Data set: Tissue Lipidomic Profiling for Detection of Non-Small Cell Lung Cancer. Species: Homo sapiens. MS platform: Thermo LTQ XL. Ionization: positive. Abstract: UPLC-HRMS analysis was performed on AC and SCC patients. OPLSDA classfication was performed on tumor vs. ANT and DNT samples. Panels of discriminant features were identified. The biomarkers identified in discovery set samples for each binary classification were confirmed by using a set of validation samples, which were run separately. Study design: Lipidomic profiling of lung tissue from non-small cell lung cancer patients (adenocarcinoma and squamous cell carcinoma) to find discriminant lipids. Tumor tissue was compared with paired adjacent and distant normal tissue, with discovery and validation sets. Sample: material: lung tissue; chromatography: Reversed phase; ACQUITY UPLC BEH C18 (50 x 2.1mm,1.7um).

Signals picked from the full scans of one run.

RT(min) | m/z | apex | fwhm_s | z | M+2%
9.90 | 640.5869 | 9.3e5 | 31 | - | -
9.90 | 314.2768 | 8.9e5 | 27 | - | -
9.90 | 721.5070 | 7.0e5 | 14 | - | -
9.92 | 502.2923 | 7.2e6 | 29 | 1 | -
9.92 | 810.6596 | 1.3e6 | 13 | - | -
9.92 | 751.9844 | 1.1e6 | 22 | - | -
9.94 | 752.4874 | 3.9e6 | 15 | 1 | -
9.94 | 774.5417 | 3.4e6 | 20 | - | -
9.94 | 392.2920 | 1.7e6 | 20 | - | -
9.94 | 810.6337 | 1.3e6 | 22 | - | -
9.94 | 630.5536 | 1.3e6 | 31 | - | -
9.94 | 849.6938 | 1.2e6 | 15 | - | -
9.96 | 837.6831 | 1.1e6 | 20 | - | -
9.96 | 188.3877 | 1.0e6 | 34 | - | -
9.96 | 875.6715 | 9.3e5 | 31 | - | -
9.96 | 717.5259 | 6.9e5 | 18 | - | -
9.96 | 362.2766 | 6.5e5 | 25 | - | -
9.98 | 752.4681 | 2.1e6 | 17 | 1 | -
9.98 | 619.5292 | 1.1e6 | 11 | - | -
9.98 | 641.5115 | 8.4e5 | 13 | - | -
10.01 | 847.6890 | 6.0e6 | 24 | 1 | -
10.01 | 188.1368 | 2.1e6 | 29 | - | -
10.01 | 775.5441 | 2.0e6 | 26 | - | -
10.01 | 485.2858 | 1.4e6 | 34 | - | -
10.01 | 175.6331 | 8.1e5 | 30 | - | -
10.01 | 118.0864 | 6.1e5 | 11 | - | -
10.01 | 175.8840 | 5.6e5 | 8 | - | -
10.03 | 462.2974 | 2.3e6 | 28 | - | -
10.03 | 361.2733 | 2.2e6 | 30 | - | -
10.03 | 757.5824 | 4.5e5 | 7 | - | -
10.05 | 752.6151 | 4.2e6 | 20 | - | -
10.05 | 480.3081 | 4.1e6 | 29 | 1 | -
10.09 | 821.6718 | 2.2e6 | 15 | 1 | -
10.09 | 766.5395 | 5.9e5 | 10 | - | -
10.11 | 561.5235 | 4.6e6 | 31 | 1 | -
10.11 | 339.2890 | 3.7e6 | 52 | - | -
10.11 | 782.6438 | 1.7e6 | 32 | - | -
10.11 | 364.2608 | 1.1e6 | 30 | - | -
10.13 | 732.5882 | 3.7e6 | 19 | 1 | -
10.13 | 103.1121 | 3.7e6 | 136 | - | -
10.13 | 825.6533 | 2.7e6 | 15 | - | -
10.16 | 1080.7395 | 1.1e6 | 19 | - | -
10.16 | 773.5851 | 9.1e5 | 13 | - | -
10.16 | 824.6156 | 7.1e5 | 10 | - | -
10.18 | 733.5580 | 5.3e6 | 58 | - | -
10.18 | 820.6531 | 2.6e6 | 14 | - | -
10.18 | 822.5988 | 9.9e5 | 16 | - | -
10.20 | 804.5903 | 3.2e6 | 9 | - | -
10.20 | 602.5223 | 6.1e5 | 9 | - | -
10.22 | 763.1846 | 1.5e6 | 19 | 1 | -
10.22 | 294.3155 | 7.6e5 | 25 | - | -
10.24 | 774.5635 | 6.0e6 | 21 | 1 | -
10.24 | 678.5436 | 2.7e6 | 15 | - | -
10.24 | 190.8980 | 1.4e6 | 20 | - | -
10.24 | 762.0141 | 1.2e6 | 11 | - | -
10.25 | 190.6472 | 2.8e6 | 19 | - | -
10.25 | 763.1682 | 1.8e6 | 11 | - | -
10.25 | 894.6190 | 1.4e6 | 15 | - | -
10.25 | 596.5976 | 1.3e6 | 28 | - | -
10.25 | 279.1590 | 5.5e5 | 10 | - | -
10.27 | 758.6037 | 2.3e6 | 18 | - | -
10.27 | 805.5865 | 2.3e6 | 23 | - | -
10.27 | 762.0335 | 1.6e6 | 15 | - | -
10.27 | 821.6583 | 8.2e5 | 5 | - | -
10.31 | 705.5562 | 6.9e6 | 39 | 1 | -
10.31 | 804.5716 | 5.2e6 | 24 | - | -
10.31 | 864.6466 | 3.7e6 | 40 | - | -
10.31 | 762.5078 | 2.5e6 | 14 | 1 | -
10.31 | 679.5439 | 1.5e6 | 13 | - | -
10.31 | 1132.7692 | 1.4e6 | 15 | - | -
10.31 | 226.1201 | 1.0e6 | 14 | - | -
10.31 | 720.5501 | 8.6e5 | 10 | - | -
10.31 | 189.9064 | 8.2e5 | 41 | - | -
10.38 | 868.6051 | 2.4e6 | 33 | 1 | -
10.40 | 788.5185 | 3.1e6 | 34 | - | -
10.40 | 789.2315 | 2.2e6 | 18 | - | -
10.40 | 574.5554 | 1.7e6 | 33 | - | -
10.40 | 593.5698 | 1.6e6 | 44 | - | -
10.42 | 788.4766 | 1.3e6 | 9 | - | -
10.47 | 619.5850 | 1.2e6 | 44 | - | -
10.49 | 197.1511 | 3.3e6 | 40 | - | -
10.49 | 812.3057 | 1.1e6 | 25 | - | -
10.51 | 799.5943 | 2.7e6 | 29 | - | -
10.51 | 197.4019 | 1.6e6 | 42 | - | -
10.51 | 757.5850 | 1.1e6 | 25 | - | -
10.55 | 805.5793 | 2.2e6 | 28 | - | -
10.55 | 203.1650 | 1.1e6 | 39 | - | -
10.57 | 734.6042 | 6.5e6 | 32 | - | -
10.57 | 815.6782 | 4.1e6 | 32 | - | -
10.57 | 202.9140 | 1.9e6 | 45 | - | -
10.57 | 763.5311 | 1.4e6 | 10 | - | -
10.60 | 592.5660 | 2.6e6 | 45 | - | -
10.60 | 811.5664 | 1.7e6 | 20 | - | -
10.60 | 790.2327 | 9.4e5 | 15 | - | -
10.62 | 792.6246 | 6.5e6 | 42 | - | -
10.62 | 788.7151 | 2.6e6 | 39 | - | -
10.62 | 788.4977 | 1.9e6 | 15 | - | -
10.64 | 735.6063 | 3.4e6 | 43 | 1 | -
10.64 | 185.0572 | 2.4e6 | 73 | - | -
10.64 | 812.7507 | 2.0e6 | 46 | - | -
10.64 | 600.5713 | 1.5e6 | 46 | - | -
10.64 | 720.5514 | 7.9e5 | 6 | - | -
10.66 | 970.7182 | 2.7e6 | 24 | - | -
10.66 | 811.5871 | 2.3e6 | 13 | - | -
10.66 | 655.5648 | 1.6e6 | 32 | - | -
10.68 | 789.6966 | 2.5e6 | 25 | - | -
10.68 | 800.6439 | 1.9e6 | 25 | - | -
10.68 | 648.5561 | 1.3e6 | 24 | - | -
10.68 | 749.6178 | 9.4e5 | 8 | - | -
10.68 | 820.6206 | 8.7e5 | 14 | - | -
10.68 | 789.0250 | 7.6e5 | 12 | - | -
10.70 | 618.5814 | 2.1e6 | 48 | - | -
10.70 | 185.0765 | 2.1e6 | 38 | - | -
10.70 | 823.6021 | 9.4e5 | 6 | - | -
10.70 | 766.6505 | 7.0e5 | 19 | - | -
10.72 | 811.7492 | 3.8e6 | 11 | - | -
10.72 | 738.5787 | 7.8e5 | 17 | - | -
10.72 | 644.5636 | 7.4e5 | 7 | - | -
10.72 | 656.5683 | 6.9e5 | 18 | - | -
10.75 | 883.6103 | 1.1e6 | 32 | - | -
10.77 | 800.6132 | 1.0e6 | 7 | - | -
10.77 | 788.4792 | 8.2e5 | 11 | - | -
10.81 | 838.5578 | 1.6e6 | 40 | 1 | -
10.81 | 818.6817 | 1.0e6 | 28 | - | -
10.81 | 809.5873 | 1.0e6 | 36 | - | -
10.81 | 749.5299 | 8.5e5 | 15 | - | -
10.82 | 799.6384 | 6.1e6 | 45 | - | -
10.82 | 971.7214 | 1.8e6 | 23 | - | -
10.82 | 716.5235 | 1.4e6 | 44 | - | -
10.82 | 480.3082 | 1.2e6 | 31 | - | -
10.84 | 846.6695 | 2.5e6 | 47 | - | -
10.84 | 890.6618 | 1.9e6 | 25 | 1 | -
10.84 | 740.5207 | 8.9e5 | 19 | - | -
10.84 | 661.5589 | 8.7e5 | 10 | - | -
10.84 | 784.6634 | 8.1e5 | 25 | - | -
10.84 | 717.5898 | 6.5e5 | 10 | - | -
10.86 | 789.2099 | 1.1e6 | 9 | - | -
10.86 | 764.5477 | 9.3e5 | 21 | - | -
10.86 | 613.5550 | 8.2e5 | 25 | - | -
10.86 | 749.6173 | 7.5e5 | 10 | - | -
10.90 | 817.6773 | 1.4e6 | 61 | - | -
10.91 | 837.6181 | 1.5e6 | 65 | - | -
10.91 | 788.0080 | 1.3e6 | 22 | - | -
10.91 | 685.2026 | 9.8e5 | 37 | - | -
10.91 | 727.5435 | 8.6e5 | 38 | - | -
10.91 | 629.6049 | 8.1e5 | 14 | - | -
10.93 | 811.7475 | 3.2e6 | 25 | - | -
10.93 | 811.7319 | 2.6e6 | 20 | - | -
10.93 | 818.6417 | 9.2e5 | 17 | - | -
10.93 | 811.0371 | 9.0e5 | 16 | - | -
10.93 | 119.1068 | 7.1e5 | 31 | - | -
10.93 | 540.5348 | 7.0e5 | 11 | - | -
10.95 | 833.6488 | 3.7e6 | 40 | - | -
10.95 | 811.7003 | 2.8e6 | 22 | - | -
10.95 | 692.5221 | 1.0e6 | 23 | - | -
10.95 | 171.1490 | 7.0e5 | 22 | - | -
10.97 | 743.5418 | 1.2e6 | 69 | - | -
10.97 | 766.5387 | 7.7e5 | 31 | - | -
10.97 | 337.2735 | 5.5e5 | 6 | - | -
10.99 | 785.5877 | 4.3e6 | 55 | - | -
10.99 | 739.5456 | 1.3e6 | 16 | - | -
10.99 | 717.5289 | 6.4e5 | 16 | - | -
11.01 | 722.5596 | 2.3e6 | 27 | - | -
11.01 | 834.6523 | 2.0e6 | 42 | - | -
11.01 | 800.6143 | 1.4e6 | 26 | - | -
11.01 | 875.6705 | 9.9e5 | 25 | - | -
11.01 | 892.6051 | 9.3e5 | 26 | 1 | -
11.01 | 640.5865 | 8.6e5 | 39 | - | -
11.01 | 765.6419 | 7.8e5 | 7 | - | -
11.03 | 768.5874 | 5.1e6 | 63 | - | -
11.03 | 810.6356 | 1.4e6 | 29 | - | -
11.03 | 279.1589 | 9.1e5 | 19 | - | -
11.03 | 789.2285 | 7.0e5 | 26 | - | -
11.05 | 644.5970 | 6.3e6 | 46 | 1 | -
11.05 | 102.0917 | 5.2e6 | 121 | - | -
11.05 | 103.1121 | 4.5e6 | 24 | - | -
11.05 | 578.5218 | 1.2e6 | 9 | - | -
11.05 | 820.6518 | 1.1e6 | 16 | - | -
11.05 | 749.5306 | 1.1e6 | 21 | - | -
11.05 | 661.5582 | 7.5e5 | 19 | - | -
11.05 | 144.9821 | 6.9e5 | 11 | - | -
11.07 | 848.6913 | 4.9e6 | 29 | 1 | -
11.07 | 705.5883 | 1.7e6 | 48 | 1 | -
11.07 | 865.5793 | 1.7e6 | 26 | - | -
11.07 | 775.6332 | 1.2e6 | 16 | - | -
11.07 | 778.6509 | 1.2e6 | 9 | - | -
11.07 | 628.5379 | 1.1e6 | 38 | - | -
11.07 | 576.5707 | 1.0e6 | 48 | - | -
11.09 | 839.6885 | 3.9e6 | 41 | 1 | -
11.09 | 626.5868 | 3.9e6 | 34 | 1 | -
11.09 | 769.5917 | 2.6e6 | 70 | - | -
11.09 | 842.6521 | 2.2e6 | 44 | - | -
11.09 | 579.5341 | 2.2e6 | 35 | - | -
11.09 | 690.5423 | 1.5e6 | 28 | 1 | -
11.09 | 800.5558 | 7.6e5 | 8 | - | -
11.09 | 623.6182 | 7.1e5 | 8 | - | -
11.09 | 781.6240 | 6.3e5 | 5 | - | -
11.11 | 874.6669 | 1.9e6 | 20 | - | -
11.11 | 801.6179 | 9.0e5 | 8 | - | -
11.11 | 839.5645 | 7.8e5 | 13 | - | -
